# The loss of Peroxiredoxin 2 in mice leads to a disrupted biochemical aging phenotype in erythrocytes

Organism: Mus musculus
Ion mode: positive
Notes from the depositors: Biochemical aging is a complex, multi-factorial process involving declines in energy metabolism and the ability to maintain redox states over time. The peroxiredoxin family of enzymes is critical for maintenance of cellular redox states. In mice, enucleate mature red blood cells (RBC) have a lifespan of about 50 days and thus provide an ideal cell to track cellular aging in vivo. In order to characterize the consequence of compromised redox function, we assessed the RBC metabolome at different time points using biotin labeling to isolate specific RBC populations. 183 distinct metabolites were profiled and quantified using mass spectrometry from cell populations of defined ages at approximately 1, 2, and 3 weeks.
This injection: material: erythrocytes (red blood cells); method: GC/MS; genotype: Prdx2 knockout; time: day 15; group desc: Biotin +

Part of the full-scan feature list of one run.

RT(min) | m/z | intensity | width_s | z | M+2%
7.35 | 208.9 | 9.1e4 | 2 | - | -
7.35 | 133.0 | 6.5e4 | 2 | - | -
7.35 | 69.0 | 1.1e5 | 3 | - | -
7.36 | 86.1 | 8.0e4 | 2 | - | -
7.36 | 120.2 | 6.9e4 | 1 | - | -
7.36 | 149.3 | 8.0e4 | 3 | - | -
7.39 | 192.2 | 8.3e4 | 1 | - | -
7.40 | 209.1 | 7.2e4 | 7 | 1 | -
7.41 | 133.1 | 7.2e4 | 4 | - | -
7.41 | 191.1 | 7.3e4 | 4 | - | -
7.41 | 96.2 | 7.1e4 | 2 | - | -
7.42 | 69.1 | 1.1e5 | 3 | - | -
7.42 | 74.1 | 9.1e4 | 2 | - | -
7.42 | 56.1 | 8.9e4 | 2 | - | -
7.42 | 55.0 | 6.9e4 | 2 | - | -
7.48 | 68.8 | 9.0e4 | 4 | - | -
7.49 | 74.0 | 7.0e4 | 3 | - | -
7.49 | 59.1 | 9.1e4 | 2 | - | -
7.50 | 149.1 | 6.2e4 | 2 | - | -
7.51 | 71.3 | 6.3e4 | 2 | - | -
7.51 | 241.4 | 6.3e4 | 2 | - | -
7.51 | 96.2 | 6.2e4 | 3 | - | -
7.51 | 209.2 | 8.7e4 | 2 | - | -
7.54 | 206.6 | 1.4e5 | 3 | - | -
7.55 | 69.2 | 7.6e4 | 1 | - | -
7.56 | 193.1 | 7.1e4 | 1 | - | -
7.58 | 282.2 | 6.3e4 | 1 | - | -
7.58 | 281.2 | 1.1e5 | 4 | - | -
7.64 | 131.0 | 6.3e4 | 2 | - | -
7.67 | 187.6 | 8.3e4 | 1 | - | -
7.67 | 146.1 | 1.5e5 | 1 | - | -
7.67 | 72.2 | 1.3e5 | 1 | - | -
7.67 | 188.4 | 7.2e4 | 2 | - | -
7.67 | 145.3 | 6.6e4 | 1 | - | -
7.68 | 120.1 | 6.0e4 | 1 | - | -
7.68 | 133.1 | 7.7e4 | 5 | - | -
7.69 | 163.0 | 1.5e5 | 1 | 1 | -
7.69 | 74.1 | 7.1e4 | 7 | - | -
7.70 | 149.1 | 7.1e4 | 3 | - | -
7.70 | 206.0 | 6.9e4 | 1 | - | -
7.71 | 221.1 | 6.4e4 | 1 | - | -
7.72 | 206.7 | 1.5e5 | 3 | - | -
7.72 | 188.4 | 6.0e4 | 1 | - | -
7.75 | 198.3 | 9.7e4 | 1 | - | -
7.75 | 124.2 | 8.2e4 | 1 | - | -
7.75 | 71.1 | 2.5e5 | 1 | - | -
7.75 | 70.1 | 7.7e4 | 1 | - | -
7.75 | 58.2 | 7.5e4 | 2 | - | -
7.76 | 74.0 | 9.0e4 | 2 | - | -
7.76 | 327.1 | 6.5e4 | 2 | - | -
7.76 | 146.2 | 7.5e4 | 1 | - | -
7.77 | 75.1 | 2.1e5 | 2 | - | -
7.81 | 59.2 | 6.7e4 | 1 | - | -
7.81 | 151.2 | 8.2e4 | 3 | - | -
7.82 | 205.8 | 6.3e4 | 4 | - | -
7.83 | 76.7 | 1.2e5 | 2 | - | -
7.83 | 69.1 | 1.5e5 | 2 | - | -
7.83 | 120.2 | 8.1e4 | 1 | - | -
7.84 | 146.5 | 2.4e5 | 1 | - | -
7.84 | 78.0 | 2.3e5 | 1 | - | -
7.84 | 104.1 | 2.2e5 | 1 | - | -
7.84 | 89.1 | 2.0e5 | 1 | - | -
7.84 | 55.2 | 1.7e5 | 1 | - | -
7.84 | 79.1 | 1.5e5 | 1 | - | -
7.84 | 265.1 | 1.4e5 | 1 | - | -
7.84 | 267.1 | 1.3e5 | 1 | - | -
7.84 | 56.2 | 1.3e5 | 1 | - | -
7.84 | 280.0 | 1.1e5 | 1 | - | -
7.84 | 189.1 | 1.1e5 | 2 | - | -
7.84 | 103.1 | 1.1e5 | 1 | - | -
7.84 | 308.3 | 1.1e5 | 1 | - | -
7.84 | 117.0 | 1.0e5 | 1 | - | -
7.84 | 51.1 | 9.5e4 | 1 | - | -
7.84 | 132.5 | 8.8e4 | 2 | - | -
7.84 | 118.9 | 8.6e4 | 2 | - | -
7.84 | 106.1 | 8.4e4 | 1 | - | -
7.84 | 115.1 | 8.2e4 | 1 | - | -
7.84 | 53.1 | 7.8e4 | 1 | - | -
7.84 | 70.1 | 7.5e4 | 2 | - | -
7.84 | 193.1 | 7.1e4 | 1 | - | -
7.84 | 52.1 | 7.0e4 | 1 | - | -
7.84 | 131.3 | 6.6e4 | 3 | - | -
7.84 | 66.1 | 6.5e4 | 2 | - | -
7.84 | 373.1 | 6.5e4 | 1 | 1 | -
7.84 | 58.1 | 6.5e4 | 2 | - | -
7.84 | 251.1 | 6.0e4 | 1 | - | -
7.84 | 71.9 | 2.5e5 | 1 | - | -
7.84 | 285.1 | 2.4e5 | 1 | - | -
7.84 | 90.0 | 2.3e5 | 1 | - | -
7.84 | 148.1 | 2.2e5 | 2 | - | -
7.84 | 168.2 | 1.6e5 | 1 | - | -
7.84 | 369.2 | 1.5e5 | 1 | - | -
7.84 | 149.1 | 1.3e5 | 1 | - | -
7.84 | 221.1 | 1.3e5 | 1 | 1 | -
7.84 | 284.2 | 9.3e4 | 1 | - | -
7.84 | 353.2 | 8.3e4 | 1 | - | -
7.84 | 134.2 | 7.7e4 | 1 | - | -
7.84 | 76.0 | 7.3e4 | 6 | - | -
7.84 | 205.0 | 6.5e4 | 3 | - | -
7.84 | 118.3 | 6.5e4 | 1 | - | -
7.84 | 484.3 | 5.9e4 | 2 | - | -
7.85 | 72.5 | 2.2e5 | 1 | - | -
7.87 | 170.1 | 1.3e5 | 1 | - | -
7.87 | 59.1 | 6.6e4 | 1 | - | -
7.90 | 221.2 | 6.6e4 | 2 | - | -
7.91 | 76.2 | 7.0e4 | 2 | - | -
7.93 | 147.9 | 5.9e4 | 2 | - | -
7.94 | 206.3 | 7.2e4 | 1 | - | -
7.94 | 149.2 | 6.6e4 | 2 | - | -
7.97 | 281.1 | 8.7e4 | 3 | - | -
7.97 | 146.2 | 1.0e5 | 2 | - | -
7.97 | 206.2 | 7.1e4 | 2 | - | -
8.00 | 206.7 | 1.4e5 | 1 | - | -
8.01 | 74.2 | 8.7e4 | 3 | - | -
8.02 | 68.8 | 9.3e4 | 2 | - | -
8.02 | 191.3 | 6.4e4 | 4 | - | -
8.02 | 146.5 | 6.4e4 | 1 | - | -
8.04 | 281.1 | 9.6e4 | 3 | - | -
8.05 | 206.6 | 9.5e4 | 1 | - | -
8.05 | 66.0 | 6.9e4 | 2 | - | -
8.07 | 149.1 | 6.5e4 | 3 | - | -
8.07 | 131.2 | 7.7e4 | 1 | - | -
8.07 | 179.2 | 6.8e4 | 2 | - | -
8.08 | 146.3 | 1.4e5 | 1 | - | -
8.08 | 298.1 | 9.6e4 | 1 | - | -
8.08 | 272.2 | 8.2e4 | 1 | - | -
8.08 | 96.1 | 6.4e4 | 3 | - | -
8.08 | 72.1 | 2.5e5 | 2 | - | -
8.08 | 192.9 | 1.8e5 | 2 | - | -
8.08 | 208.1 | 1.6e5 | 3 | - | -
8.08 | 271.2 | 1.5e5 | 1 | - | -
8.08 | 59.1 | 1.1e5 | 1 | - | -
8.08 | 178.2 | 9.8e4 | 1 | - | -
8.08 | 104.1 | 9.6e4 | 1 | - | -
8.08 | 192.1 | 8.7e4 | 2 | - | -
8.08 | 103.1 | 8.7e4 | 2 | - | -
8.08 | 78.0 | 6.5e4 | 1 | - | -
8.09 | 76.2 | 1.1e5 | 1 | - | -
8.09 | 193.3 | 1.0e5 | 2 | - | -
8.09 | 191.0 | 7.7e4 | 1 | - | -
8.09 | 58.1 | 6.7e4 | 1 | - | -
8.12 | 77.3 | 1.4e5 | 2 | - | -
8.13 | 218.2 | 1.5e5 | 1 | - | -
8.13 | 100.1 | 1.3e5 | 1 | - | -
8.13 | 188.2 | 6.1e4 | 2 | - | -
8.15 | 133.0 | 1.1e5 | 4 | - | -
8.15 | 259.2 | 8.0e4 | 1 | - | -
8.16 | 258.2 | 2.4e5 | 1 | - | -
8.16 | 72.2 | 2.3e5 | 2 | - | -
8.16 | 148.1 | 2.0e5 | 1 | - | -
8.16 | 71.7 | 1.5e5 | 1 | - | -
8.16 | 149.1 | 1.3e5 | 2 | - | -
8.16 | 69.1 | 1.1e5 | 5 | - | -
8.16 | 58.1 | 9.7e4 | 1 | - | -
8.16 | 65.8 | 6.0e4 | 4 | - | -
8.16 | 93.1 | 5.9e4 | 1 | - | -
8.16 | 59.1 | 1.1e5 | 1 | - | -
8.16 | 66.1 | 8.8e4 | 2 | - | -
8.16 | 55.1 | 8.5e4 | 1 | - | -
8.16 | 153.9 | 8.5e4 | 1 | - | -
8.16 | 71.2 | 7.0e4 | 1 | - | -
8.17 | 75.9 | 6.0e4 | 2 | - | -
8.18 | 206.0 | 6.9e4 | 4 | - | -
8.19 | 209.2 | 9.4e4 | 2 | - | -
8.22 | 72.5 | 1.1e5 | 2 | - | -
8.22 | 191.1 | 8.1e4 | 1 | - | -
8.22 | 86.2 | 6.5e4 | 1 | - | -
8.22 | 59.1 | 6.0e4 | 2 | - | -
8.22 | 146.1 | 8.0e4 | 2 | - | -
8.23 | 314.2 | 1.2e5 | 1 | - | -
8.23 | 74.2 | 7.7e4 | 3 | - | -
8.23 | 171.2 | 7.3e4 | 1 | - | -
8.24 | 448.0 | 7.1e4 | 2 | - | -
8.24 | 447.2 | 6.5e4 | 2 | - | -
8.25 | 170.1 | 7.9e4 | 1 | - | -
8.26 | 146.6 | 1.1e5 | 1 | - | -
8.28 | 77.0 | 1.7e5 | 2 | - | -
8.28 | 74.3 | 6.2e4 | 2 | - | -
8.29 | 206.2 | 9.3e4 | 3 | - | -
8.30 | 221.0 | 1.2e5 | 2 | - | -
8.31 | 263.3 | 1.5e5 | 1 | 1 | -
8.31 | 221.3 | 7.0e4 | 2 | - | -
8.32 | 146.3 | 7.5e4 | 3 | - | -
8.35 | 149.1 | 8.2e4 | 3 | - | -
8.36 | 72.4 | 1.1e5 | 2 | - | -
8.36 | 69.0 | 7.6e4 | 2 | - | -
8.36 | 148.4 | 7.2e4 | 1 | - | -
8.36 | 76.0 | 6.8e4 | 4 | - | -
8.36 | 281.1 | 8.3e4 | 2 | - | -
8.37 | 77.1 | 9.1e4 | 3 | - | -
8.38 | 206.4 | 6.2e4 | 3 | - | -
8.39 | 146.0 | 7.0e4 | 3 | - | -
8.39 | 209.1 | 6.2e4 | 6 | - | -
8.39 | 115.1 | 2.5e5 | 1 | - | -
8.39 | 74.0 | 8.8e4 | 2 | - | -
8.39 | 314.2 | 8.4e4 | 1 | - | -
8.39 | 143.2 | 8.2e4 | 1 | - | -
8.39 | 329.3 | 7.4e4 | 1 | - | -
8.41 | 281.2 | 1.1e5 | 1 | - | -
8.42 | 185.4 | 6.4e4 | 1 | - | -
8.47 | 133.1 | 6.2e4 | 4 | - | -
8.47 | 206.4 | 1.1e5 | 1 | - | -
8.49 | 260.2 | 1.6e5 | 1 | - | -
8.51 | 148.2 | 1.1e5 | 3 | - | -
8.51 | 129.1 | 6.2e4 | 1 | - | -
8.53 | 191.0 | 8.4e4 | 2 | - | -
8.53 | 68.9 | 6.1e4 | 4 | - | -
8.56 | 209.2 | 7.0e4 | 2 | - | -
8.56 | 72.1 | 6.4e4 | 4 | - | -
8.58 | 77.1 | 1.2e5 | 4 | - | -
8.59 | 206.1 | 6.1e4 | 2 | - | -
8.60 | 77.9 | 6.0e4 | 1 | - | -
8.60 | 72.5 | 9.3e4 | 2 | - | -
8.62 | 281.1 | 1.0e5 | 2 | - | -
8.62 | 191.2 | 9.7e4 | 3 | - | -
8.63 | 190.7 | 5.9e4 | 1 | - | -
8.64 | 209.1 | 6.5e4 | 3 | - | -
8.66 | 208.2 | 1.1e5 | 3 | - | -
8.66 | 69.1 | 7.1e4 | 5 | - | -
8.67 | 74.1 | 8.3e4 | 2 | - | -
8.68 | 149.0 | 7.1e4 | 2 | - | -
8.68 | 211.1 | 7.2e4 | 4 | - | -
8.70 | 212.3 | 8.6e4 | 1 | - | -
8.70 | 74.4 | 6.7e4 | 2 | - | -
8.71 | 72.1 | 6.9e4 | 5 | - | -
8.71 | 211.0 | 6.3e4 | 2 | - | -
8.71 | 76.7 | 5.9e4 | 2 | - | -
8.73 | 133.1 | 8.3e4 | 4 | - | -
8.76 | 208.3 | 6.4e4 | 5 | - | -
8.76 | 146.5 | 1.4e5 | 2 | - | -
8.76 | 96.2 | 6.9e4 | 3 | - | -
8.77 | 221.1 | 9.6e4 | 1 | - | -
8.77 | 74.1 | 8.4e4 | 2 | - | -
8.77 | 355.0 | 6.6e4 | 2 | - | -
8.77 | 281.1 | 1.7e5 | 2 | 1 | -
8.77 | 267.1 | 1.0e5 | 2 | - | -
8.78 | 191.1 | 7.7e4 | 3 | - | -
8.78 | 193.2 | 6.8e4 | 2 | - | -
8.78 | 208.1 | 1.1e5 | 4 | - | -
8.78 | 209.1 | 8.5e4 | 1 | - | -
8.80 | 69.2 | 1.0e5 | 2 | - | -
8.80 | 74.1 | 1.7e5 | 1 | - | -
8.80 | 143.2 | 1.3e5 | 1 | - | -
8.80 | 72.2 | 1.2e5 | 1 | - | -
8.80 | 100.2 | 7.7e4 | 1 | - | -
8.80 | 204.3 | 7.6e4 | 1 | - | -
8.80 | 115.0 | 7.5e4 | 1 | - | -
8.80 | 144.1 | 7.1e4 | 1 | - | -
8.80 | 102.1 | 7.0e4 | 1 | - | -
8.81 | 128.3 | 7.4e4 | 1 | - | -
8.81 | 58.2 | 6.9e4 | 1 | - | -
8.81 | 348.3 | 6.6e4 | 1 | - | -
8.82 | 281.1 | 1.6e5 | 1 | 1 | -
8.83 | 148.2 | 1.2e5 | 4 | - | -
8.83 | 247.3 | 2.0e5 | 1 | - | -
8.83 | 128.1 | 1.5e5 | 1 | - | -
8.83 | 77.0 | 1.1e5 | 8 | - | -
8.83 | 156.1 | 9.2e4 | 1 | - | -
8.83 | 230.2 | 8.4e4 | 2 | 1 | -
8.83 | 248.3 | 7.4e4 | 1 | - | -
8.83 | 84.1 | 6.5e4 | 1 | - | -
8.84 | 209.1 | 8.0e4 | 3 | - | -
8.84 | 149.1 | 7.7e4 | 2 | - | -
8.84 | 96.0 | 7.3e4 | 2 | - | -
8.84 | 127.7 | 7.6e4 | 2 | - | -
8.84 | 133.0 | 7.4e4 | 2 | - | -
8.84 | 221.0 | 7.3e4 | 3 | - | -
8.84 | 267.1 | 7.2e4 | 2 | - | -
8.84 | 86.0 | 6.1e4 | 2 | - | -
8.85 | 221.3 | 1.1e5 | 2 | - | -
8.85 | 341.1 | 6.9e4 | 1 | - | -
8.85 | 86.4 | 6.3e4 | 1 | - | -
8.88 | 188.3 | 1.0e5 | 1 | - | -
8.88 | 190.4 | 6.4e4 | 1 | - | -
8.89 | 72.5 | 2.1e5 | 2 | - | -
8.90 | 146.2 | 7.9e4 | 3 | - | -
8.90 | 85.4 | 6.0e4 | 1 | - | -
8.90 | 86.1 | 1.3e5 | 1 | 1 | -
8.91 | 209.2 | 9.9e4 | 1 | - | -
8.91 | 283.1 | 6.3e4 | 2 | - | -
8.91 | 355.1 | 6.1e4 | 1 | - | -
8.91 | 221.3 | 6.0e4 | 2 | - | -
8.93 | 146.9 | 2.0e5 | 2 | - | -
8.95 | 66.1 | 6.2e4 | 1 | - | -
8.95 | 133.2 | 6.6e4 | 4 | - | -
8.95 | 267.1 | 6.1e4 | 1 | - | -
8.97 | 192.2 | 7.2e4 | 1 | - | -
8.98 | 131.1 | 6.1e4 | 2 | - | -
8.99 | 72.5 | 8.9e4 | 2 | - | -
9.00 | 208.2 | 1.1e5 | 1 | - | -
9.00 | 146.6 | 1.0e5 | 3 | - | -
9.02 | 76.0 | 6.2e4 | 1 | - | -
9.03 | 208.1 | 1.4e5 | 6 | - | -
9.04 | 281.2 | 9.9e4 | 3 | - | -
9.04 | 206.3 | 6.9e4 | 2 | - | -
9.04 | 191.0 | 7.9e4 | 3 | - | -
9.05 | 193.2 | 7.4e4 | 1 | - | -
9.05 | 96.5 | 5.9e4 | 1 | - | -
9.06 | 133.2 | 6.2e4 | 2 | - | -
9.09 | 206.3 | 7.1e4 | 1 | - | -
9.10 | 451.2 | 1.2e5 | 1 | - | -
9.10 | 72.2 | 1.0e5 | 5 | - | -
9.10 | 299.2 | 6.6e4 | 2 | - | -
9.10 | 76.6 | 6.7e4 | 1 | - | -
9.12 | 96.0 | 7.4e4 | 1 | - | -
9.13 | 206.5 | 7.0e4 | 2 | - | -
9.15 | 281.0 | 9.6e4 | 3 | - | -
9.15 | 59.0 | 6.4e4 | 1 | - | -
9.15 | 96.0 | 7.9e4 | 2 | - | -
9.15 | 86.3 | 6.8e4 | 1 | - | -
9.16 | 76.8 | 1.1e5 | 2 | - | -
9.19 | 146.3 | 9.0e4 | 1 | - | -
9.22 | 72.2 | 6.5e4 | 4 | - | -
9.22 | 191.2 | 6.2e4 | 4 | - | -
9.22 | 341.2 | 9.8e4 | 1 | 1 | -
9.23 | 77.1 | 1.7e5 | 3 | - | -
9.24 | 206.5 | 8.9e4 | 2 | - | -
9.26 | 118.9 | 7.8e4 | 2 | - | -
9.29 | 72.5 | 9.6e4 | 2 | - | -
9.29 | 76.4 | 6.5e4 | 4 | - | -
9.30 | 90.1 | 1.1e5 | 2 | - | -
9.30 | 134.3 | 7.9e4 | 1 | - | -
9.30 | 57.1 | 2.1e5 | 1 | - | -
9.30 | 105.2 | 2.0e5 | 1 | 1 | -
9.30 | 77.1 | 2.0e5 | 2 | - | -
9.30 | 71.1 | 2.0e5 | 1 | - | -
9.30 | 55.1 | 1.6e5 | 2 | - | -
9.30 | 104.2 | 1.6e5 | 1 | - | -
9.30 | 133.3 | 1.6e5 | 2 | - | -
9.30 | 79.1 | 1.3e5 | 1 | - | -
9.30 | 217.5 | 9.7e4 | 2 | - | -
9.30 | 89.1 | 9.1e4 | 1 | - | -
9.30 | 117.0 | 8.5e4 | 2 | - | -
9.30 | 146.4 | 8.1e4 | 3 | - | -
9.30 | 56.1 | 7.9e4 | 2 | - | -
9.30 | 70.2 | 6.5e4 | 2 | - | -
9.31 | 133.0 | 2.2e5 | 2 | - | -
9.31 | 78.0 | 1.4e5 | 1 | - | -
9.31 | 69.0 | 1.4e5 | 1 | - | -
9.31 | 119.0 | 1.3e5 | 2 | - | -
9.31 | 65.1 | 1.3e5 | 2 | - | -
9.31 | 103.1 | 7.8e4 | 1 | - | -
9.31 | 96.2 | 5.9e4 | 2 | - | -
9.31 | 206.5 | 1.4e5 | 3 | - | -
9.31 | 104.8 | 1.4e5 | 2 | - | -
9.32 | 120.1 | 6.0e4 | 1 | - | -
9.34 | 66.0 | 6.0e4 | 1 | - | -
9.35 | 115.1 | 8.5e4 | 2 | - | -
9.36 | 276.2 | 2.1e5 | 1 | - | -
9.36 | 145.1 | 1.5e5 | 1 | - | -
9.36 | 275.0 | 1.4e5 | 1 | - | -
9.36 | 205.1 | 1.2e5 | 2 | - | -
9.36 | 161.2 | 1.1e5 | 1 | - | -
9.36 | 273.5 | 9.9e4 | 2 | - | -
9.36 | 179.3 | 8.5e4 | 2 | - | -
9.36 | 128.3 | 7.6e4 | 1 | - | -
9.36 | 71.1 | 7.2e4 | 2 | - | -
9.36 | 91.3 | 6.5e4 | 2 | - | -
9.36 | 280.3 | 6.5e4 | 1 | - | -
9.36 | 163.1 | 6.0e4 | 2 | - | -
9.36 | 165.2 | 2.2e5 | 1 | 1 | 10
9.36 | 55.1 | 1.5e5 | 1 | - | -
9.36 | 189.2 | 1.5e5 | 1 | - | -
9.36 | 131.1 | 1.4e5 | 2 | 1 | -
9.36 | 220.3 | 1.3e5 | 1 | - | -
9.36 | 193.1 | 1.2e5 | 1 | - | -
9.36 | 149.1 | 1.1e5 | 1 | - | -
9.36 | 205.3 | 1.1e5 | 2 | - | -
9.36 | 129.1 | 1.0e5 | 1 | - | -
9.36 | 203.3 | 1.0e5 | 2 | - | -
9.36 | 133.2 | 1.0e5 | 2 | 1 | -
9.36 | 119.1 | 8.2e4 | 2 | - | -
9.36 | 90.9 | 7.8e4 | 2 | - | -
9.36 | 141.2 | 7.6e4 | 1 | - | -
9.36 | 105.2 | 7.5e4 | 2 | - | -
9.36 | 191.0 | 6.5e4 | 3 | - | -
9.36 | 175.2 | 6.3e4 | 1 | - | -
9.37 | 261.1 | 1.5e5 | 2 | 1 | -
9.37 | 132.9 | 1.2e5 | 2 | - | -
9.37 | 281.2 | 9.8e4 | 3 | - | -
9.37 | 69.0 | 9.1e4 | 2 | - | -
9.37 | 204.2 | 7.5e4 | 1 | - | -
9.37 | 142.3 | 6.1e4 | 2 | - | -
9.39 | 96.1 | 7.0e4 | 2 | - | -
9.39 | 191.4 | 6.2e4 | 2 | - | -
9.42 | 146.5 | 1.6e5 | 1 | - | -
9.42 | 74.0 | 1.1e5 | 2 | - | -
9.42 | 56.1 | 6.1e4 | 2 | - | -
9.43 | 84.0 | 1.6e5 | 2 | - | -
9.43 | 156.3 | 1.0e5 | 2 | - | -
9.43 | 66.1 | 7.0e4 | 1 | - | -
9.43 | 102.0 | 6.2e4 | 1 | - | -
9.43 | 281.3 | 6.1e4 | 2 | - | -
9.47 | 217.2 | 1.3e5 | 1 | - | -
9.47 | 72.2 | 1.0e5 | 2 | - | -
9.47 | 55.2 | 8.6e4 | 1 | - | -
9.47 | 129.2 | 6.5e4 | 1 | - | -
9.47 | 260.2 | 2.2e5 | 1 | 1 | -
9.47 | 128.4 | 9.9e4 | 1 | - | -
9.47 | 218.3 | 6.4e4 | 2 | - | -
